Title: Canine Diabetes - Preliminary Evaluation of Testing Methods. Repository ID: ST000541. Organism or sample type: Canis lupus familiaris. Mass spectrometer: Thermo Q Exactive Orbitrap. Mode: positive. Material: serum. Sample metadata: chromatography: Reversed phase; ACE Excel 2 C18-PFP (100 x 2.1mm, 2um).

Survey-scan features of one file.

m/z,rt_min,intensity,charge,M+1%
123.5542,6.09,2.4e5,-,-
257.0453,6.09,2.4e5,-,-
151.0345,6.09,2.3e5,-,-
332.7503,6.09,1.7e5,2,28
113.0960,6.10,8.0e5,1,9
524.1776,6.10,5.3e5,1,26
171.0987,6.10,7.0e5,1,7
256.0969,6.10,6.3e5,1,13
408.1474,6.10,3.3e5,-,-
152.0312,6.10,1.7e5,-,-
131.1065,6.10,4.1e5,1,8
135.0620,6.10,1.8e5,-,-
262.1277,6.11,2.0e5,1,16
230.1386,6.13,2.0e5,1,12
278.1241,6.14,3.0e5,1,15
82.5371,6.17,6.5e5,-,-
171.1123,6.17,3.4e5,1,7
241.1539,6.18,7.1e5,1,15
156.1379,6.18,3.9e5,1,10
125.0595,6.19,1.8e5,-,-
172.9560,6.19,2.1e5,-,-
89.5067,6.20,3.8e5,-,-
101.5275,6.20,2.0e5,-,-
158.0026,6.20,6.0e5,-,-
100.0327,6.21,5.5e5,-,-
132.0033,6.21,3.5e5,-,-
131.0813,6.21,2.3e5,-,-
82.0222,6.21,2.2e5,-,-
158.0267,6.22,5.2e5,-,-
589.1712,6.22,3.6e5,-,-
322.0540,6.23,4.2e5,-,-
155.0797,6.23,2.3e5,-,-
250.0379,6.23,7.8e5,1,15
91.0534,6.23,4.8e5,-,-
79.0539,6.23,2.7e5,-,-
150.0632,6.23,2.5e5,-,-
194.0884,6.23,1.8e5,-,-
108.5363,6.23,1.8e5,-,-
121.0771,6.23,1.6e5,-,-
107.0488,6.23,6.9e5,1,5
111.5407,6.23,3.1e5,-,-
104.0616,6.23,2.4e5,-,-
109.0742,6.23,2.0e5,-,-
137.0693,6.23,1.9e5,-,-
70.0125,6.24,1.3e6,-,-
89.5066,6.24,5.1e5,-,-
158.9610,6.24,1.1e6,-,-
166.3089,6.24,5.8e5,-,-
77.0382,6.24,5.6e5,-,-
165.8603,6.24,5.1e5,-,-
94.0450,6.24,4.1e5,-,-
125.0975,6.24,1.9e5,-,-
118.1226,6.25,4.6e5,-,-
210.0503,6.25,2.4e5,-,-
102.1276,6.26,6.3e5,-,-
89.5066,6.26,5.3e5,-,-
203.0521,6.27,2.4e5,-,-
162.9976,6.28,4.2e5,-,-
125.0232,6.29,2.2e5,-,-
132.0203,6.29,2.5e5,-,-
120.5124,6.29,2.3e5,-,-
271.0917,6.31,2.0e5,1,11
293.0735,6.31,1.7e5,-,-
82.5371,6.32,6.6e5,-,-
169.0967,6.34,3.2e5,1,8
533.1593,6.35,6.3e5,1,25
257.0988,6.35,3.7e5,1,8
395.1527,6.35,3.7e5,1,19
141.0531,6.35,3.6e5,1,7
302.0974,6.35,2.4e5,1,10
186.0504,6.35,2.1e5,-,-
511.1775,6.35,2.0e5,1,25
328.1380,6.35,3.3e5,1,17
186.9559,6.35,2.7e5,-,-
176.9715,6.36,1.8e5,-,-
161.0917,6.37,2.4e5,-,-
195.0648,6.38,3.0e5,1,10
211.1071,6.39,2.7e5,-,-
142.0335,6.40,1.2e6,-,-
139.5308,6.40,2.8e5,-,-
130.5255,6.40,5.7e5,-,-
216.1225,6.41,1.6e5,-,-
135.1013,6.43,1.6e5,-,-
146.1172,6.45,4.0e5,-,-
185.6263,6.45,2.4e5,-,-
123.0802,6.45,3.2e5,-,-
180.1014,6.47,3.5e5,1,11
115.0388,6.47,2.1e5,-,-
192.0650,6.48,8.7e5,1,10
136.0755,6.48,2.9e5,1,10
202.1433,6.48,7.7e5,1,11
77.9985,6.50,1.6e5,-,-
254.1603,6.50,3.3e5,1,12
271.0893,6.51,2.3e5,-,-
140.1067,6.53,1.7e5,-,-
265.1210,6.54,3.2e5,1,12
99.0138,6.54,2.8e5,-,-
228.1201,6.54,1.6e5,-,-
90.0551,6.54,2.4e5,-,-
142.0335,6.55,1.8e5,-,-
208.0997,6.56,1.7e5,1,8
99.5122,6.58,4.2e5,-,-
267.0766,6.59,1.8e5,1,11
287.0729,6.61,3.1e5,1,14
171.1124,6.61,6.6e5,1,9
144.1016,6.61,3.3e5,1,8
99.0138,6.61,3.1e5,-,-
119.0491,6.61,2.9e5,-,-
128.0542,6.61,1.6e5,-,-
150.0491,6.62,3.3e5,2,15
170.5622,6.62,2.0e5,2,22
242.0991,6.62,2.1e5,-,-
99.0804,6.62,1.7e5,-,-
158.0809,6.63,1.0e6,1,8
151.0394,6.63,4.1e5,-,-
134.0445,6.63,3.1e5,-,-
240.1798,6.64,8.2e5,1,11
212.1487,6.64,3.9e5,1,8
219.7113,6.64,9.2e5,2,31
221.0914,6.65,5.2e5,1,11
262.1642,6.65,1.8e5,1,16
240.1200,6.67,2.5e5,-,-
103.0500,6.68,1.8e5,-,-
190.1433,6.69,1.8e5,-,-
173.1281,6.72,1.9e5,-,-
305.0848,6.72,6.8e5,1,12
151.0611,6.72,3.5e5,-,-
283.1030,6.72,3.2e5,1,12
216.1225,6.72,3.0e5,1,13
227.1019,6.73,5.6e5,1,11
133.5440,6.74,1.6e5,-,-
146.0809,6.74,2.8e5,1,7
100.0756,6.74,1.6e5,-,-
233.0913,6.75,2.6e5,1,15
267.0968,6.78,1.8e5,1,20
143.0393,6.79,4.2e5,-,-
189.1228,6.79,2.3e5,1,12
237.0862,6.79,7.1e5,1,14
89.5067,6.80,7.6e5,-,-
286.1025,6.81,3.2e5,1,9
154.0608,6.81,2.1e5,-,-
138.0910,6.81,9.2e5,1,8
180.1589,6.81,2.8e5,-,-
152.1278,6.81,2.2e5,-,-
82.0221,6.82,3.1e5,-,-
231.1696,6.82,1.9e5,1,12
247.1281,6.83,7.7e5,1,12
77.9985,6.83,1.6e5,-,-
165.1122,6.84,1.6e5,-,-
353.1962,6.85,1.7e5,1,23
77.9985,6.85,1.6e5,-,-
221.0914,6.86,5.0e5,1,12
100.5100,6.87,2.0e5,-,-
122.0962,6.87,2.3e5,-,-
382.1696,6.87,4.2e5,1,15
220.1173,6.87,3.5e5,1,10
210.5619,6.87,3.5e5,2,18
251.0768,6.88,4.9e5,1,10
273.0585,6.88,4.1e5,1,12
137.0455,6.88,2.3e5,-,-
82.0221,6.88,3.4e5,-,-
210.1119,6.89,2.2e5,-,-
111.0437,6.90,4.4e5,1,6
129.0546,6.91,3.3e5,-,-
173.1281,6.93,3.1e5,-,-
143.1064,6.94,3.1e5,-,-
183.0988,6.94,5.4e5,1,8
212.2059,6.94,3.0e5,-,-
77.9985,6.95,1.6e5,-,-
231.1332,6.96,2.5e5,1,11
311.1228,6.96,1.9e5,1,18
82.0221,6.98,3.7e5,-,-
160.0965,6.99,2.1e5,1,9
195.1124,6.99,3.9e5,1,11
281.1125,7.00,2.3e5,1,14
178.1222,7.01,4.4e5,-,-
134.0444,7.02,2.6e5,-,-
183.0623,7.02,1.8e5,-,-
171.1123,7.02,1.7e5,-,-
312.1292,7.03,3.6e5,1,15
111.0435,7.03,1.7e5,-,-
134.0360,7.04,4.3e5,-,-
129.0546,7.04,2.6e5,-,-
248.1307,7.04,2.0e5,1,20
89.5067,7.05,9.0e5,-,-
146.0636,7.05,1.6e5,-,-
261.1302,7.06,6.8e5,1,12
99.0138,7.06,3.0e5,-,-
284.2061,7.06,1.9e5,1,15
239.1482,7.06,6.9e5,1,11
256.1747,7.06,4.9e5,1,13
136.0730,7.06,2.3e5,-,-
208.1327,7.06,1.7e5,-,-
165.5414,7.07,7.3e5,2,15
145.0283,7.07,4.0e5,1,3
107.0487,7.07,1.9e5,-,-
154.0334,7.08,3.7e5,2,18
232.0575,7.08,1.6e5,-,-
79.0178,7.08,6.7e5,-,-
113.0596,7.08,6.4e5,1,6
126.0386,7.08,2.8e5,-,-
140.5518,7.09,5.2e5,-,-
142.0861,7.10,4.7e5,1,8
182.0785,7.10,1.6e5,-,-
82.0221,7.10,4.0e5,-,-
100.0288,7.11,3.6e5,-,-
229.1176,7.11,2.1e5,-,-
194.0784,7.11,5.7e5,1,7
172.0964,7.11,5.3e5,1,8
244.1537,7.11,2.0e5,1,13
88.0232,7.12,2.6e5,-,-
230.1382,7.13,3.5e5,1,10
247.1282,7.13,7.9e5,1,11
89.5067,7.15,9.4e5,-,-
261.1438,7.15,7.9e5,1,10
77.9985,7.15,1.7e5,-,-
83.5169,7.15,1.6e5,-,-
302.1954,7.16,1.9e5,1,20
88.0232,7.17,2.5e5,-,-
145.0349,7.17,1.2e6,-,-
255.1332,7.17,7.6e5,1,12
237.1227,7.17,3.2e5,1,14
275.1095,7.17,1.7e5,1,11
167.0433,7.18,1.8e5,-,-
130.0497,7.18,2.9e5,1,7
158.0376,7.18,2.6e5,2,11
178.5508,7.18,2.4e5,2,20
258.0764,7.18,2.0e5,-,-
231.1698,7.19,4.8e5,1,13
186.1848,7.20,2.3e5,1,13
247.1282,7.20,1.1e6,1,10
89.5067,7.21,8.9e5,-,-
141.0907,7.23,3.3e5,1,9
181.0831,7.23,3.9e5,1,8
70.0125,7.24,1.2e6,-,-
89.5067,7.24,1.0e6,-,-
82.0221,7.24,4.4e5,-,-
298.0048,7.24,3.2e5,1,12
83.5169,7.25,1.8e5,-,-
192.0685,7.26,3.8e5,1,10
83.5169,7.27,1.6e5,-,-
158.1172,7.28,8.3e5,1,9
83.5169,7.29,1.8e5,-,-
77.9985,7.29,1.7e5,-,-
244.1537,7.29,3.0e5,1,10
89.5067,7.30,1.0e6,-,-
144.9819,7.30,5.9e5,1,5
103.0314,7.30,2.8e5,-,-
300.2009,7.32,9.7e5,1,14
283.1744,7.32,3.9e5,1,13
88.0232,7.32,2.3e5,-,-
305.1562,7.32,4.9e5,1,12
83.5169,7.32,1.7e5,-,-
223.0935,7.33,2.1e5,-,-
89.5067,7.33,1.0e6,-,-
82.0221,7.33,4.8e5,-,-
77.9985,7.34,1.7e5,-,-
192.1378,7.34,6.0e5,1,11
232.1537,7.36,1.3e6,1,12
225.1092,7.36,2.2e5,-,-
219.1487,7.37,2.4e5,1,14
82.0221,7.37,4.5e5,-,-
88.0232,7.37,2.0e5,-,-
236.1275,7.37,3.3e5,1,13
77.9985,7.37,1.6e5,-,-
82.0221,7.39,4.0e5,-,-
102.0075,7.39,1.6e5,-,-
367.1490,7.41,6.6e5,1,20
258.1693,7.41,4.5e5,1,15
98.0135,7.41,1.7e5,-,-
130.5088,7.41,1.6e5,-,-
82.0221,7.41,4.2e5,-,-
188.1277,7.42,3.1e5,1,11
240.0318,7.42,6.5e5,1,10
192.0686,7.42,4.2e5,1,8
143.0728,7.42,2.3e5,1,8
144.0806,7.42,2.2e5,-,-
79.0178,7.43,6.6e5,-,-
184.0753,7.43,2.5e5,1,18
314.1802,7.43,1.7e5,-,-
88.0232,7.44,2.6e5,-,-
79.0178,7.44,6.0e5,-,-
223.1071,7.46,2.9e5,1,10
307.9770,7.46,2.6e5,1,10
136.1119,7.46,2.8e5,1,10
209.1279,7.46,2.4e5,1,14
156.0418,7.46,2.0e5,-,-
91.5237,7.47,1.8e5,-,-
152.0360,7.47,8.7e5,2,15
140.5281,7.47,2.7e5,-,-
206.0443,7.47,2.3e5,1,13
89.5067,7.48,9.7e5,-,-
82.0221,7.48,4.9e5,-,-
261.1438,7.49,2.2e5,1,18
92.5222,7.49,5.8e5,-,-
146.0598,7.50,8.4e5,1,12
97.5144,7.50,3.5e5,-,-
83.5169,7.50,1.7e5,-,-
102.0076,7.50,2.0e5,-,-
170.0807,7.50,1.7e5,-,-
89.5067,7.50,1.0e6,-,-
281.1125,7.50,3.1e5,1,16
243.1823,7.51,3.2e5,2,32
123.0487,7.51,2.3e5,-,-
172.1021,7.51,1.9e5,-,-
229.1177,7.51,7.2e5,1,11
102.0606,7.51,2.0e5,-,-
197.1280,7.52,4.7e5,1,11
117.0908,7.52,2.1e5,-,-
83.5168,7.52,1.7e5,-,-
344.2269,7.52,1.0e6,1,14
131.1065,7.52,2.5e5,-,-
194.1747,7.52,2.2e5,1,12
327.1998,7.52,2.1e5,1,16
349.1824,7.53,2.7e5,1,15
102.0062,7.53,1.9e5,-,-
217.0965,7.53,1.8e5,-,-
102.0610,7.55,1.9e5,-,-
230.1493,7.55,1.6e5,-,-
114.0912,7.56,3.9e5,1,8
179.0724,7.56,3.6e5,2,22
89.5067,7.56,1.1e6,-,-
82.0221,7.57,4.5e5,-,-
215.1248,7.57,2.1e5,-,-
146.0598,7.57,6.4e5,1,9
224.0910,7.58,3.6e5,1,13
166.1435,7.58,2.0e5,-,-
83.5169,7.58,1.7e5,-,-
250.1100,7.59,5.4e5,1,13
164.0371,7.59,4.6e5,-,-
190.1069,7.59,2.6e5,-,-
183.1124,7.59,3.9e5,1,9
165.0457,7.59,2.6e5,2,15
73.0648,7.59,2.4e5,-,-
77.9985,7.60,1.7e5,-,-
172.0962,7.60,2.0e5,-,-
169.0854,7.60,1.9e5,-,-
95.0438,7.60,1.6e5,-,-
79.0178,7.61,8.1e5,-,-
261.1219,7.61,4.4e5,-,-
264.1410,7.61,2.3e5,-,-
164.5610,7.61,1.9e5,-,-
193.1003,7.61,1.7e5,-,-
142.5389,7.62,3.9e5,-,-
108.5362,7.62,1.9e5,-,-
289.0490,7.62,1.3e6,-,-
228.0824,7.62,1.2e6,-,-
168.0157,7.62,3.5e5,-,-
360.2008,7.62,3.1e5,-,-
204.0886,7.62,2.7e5,-,-
415.2235,7.62,2.0e5,-,-
292.0672,7.62,1.9e5,-,-
171.0053,7.62,1.8e5,-,-
447.1324,7.62,3.6e5,-,-
77.0380,7.62,2.9e5,-,-
203.0822,7.62,2.8e5,-,-
206.0197,7.62,2.5e5,-,-
119.0713,7.62,2.2e5,-,-
74.0235,7.62,1.2e6,1,10
163.0521,7.62,1.1e6,-,-
115.0532,7.62,8.0e5,1,9
162.1098,7.62,6.5e5,-,-
205.4043,7.62,5.2e5,-,-
224.0701,7.62,5.0e5,-,-
147.0664,7.62,3.5e5,-,-
134.0930,7.62,3.2e5,-,-
651.2224,7.62,2.7e5,-,-
158.0594,7.62,2.6e5,-,-
346.1539,7.62,2.4e5,-,-
143.0722,7.63,9.9e5,1,15
190.0837,7.63,7.0e5,-,-
249.0597,7.63,4.2e5,-,-
204.7914,7.63,3.0e5,-,-
142.0649,7.63,2.8e5,-,-
305.0205,7.63,2.4e5,-,-
158.0839,7.63,2.2e5,-,-
147.0988,7.63,2.1e5,-,-
221.0923,7.63,6.9e5,-,-
170.0602,7.63,6.4e5,-,-
281.1129,7.63,4.0e5,-,-
237.0862,7.63,3.7e5,-,-
157.0758,7.63,3.6e5,-,-
163.0948,7.63,2.4e5,-,-
290.0518,7.63,2.2e5,-,-
151.5442,7.63,6.1e5,-,-
225.1514,7.63,2.7e5,-,-
90.5067,7.63,1.8e5,-,-
219.0749,7.63,1.7e5,-,-
243.0528,7.64,8.2e5,-,-
204.0899,7.64,4.2e5,-,-
284.0706,7.64,1.8e5,-,-
163.5541,7.64,1.7e5,-,-
111.5407,7.64,8.2e5,-,-
120.0443,7.64,3.8e5,-,-
113.0353,7.64,3.0e5,-,-
217.0961,7.64,8.9e5,1,17
151.0346,7.64,2.7e5,-,-
358.2056,7.64,1.8e5,-,-
138.0546,7.65,4.8e5,-,-
193.1427,7.65,1.7e5,-,-
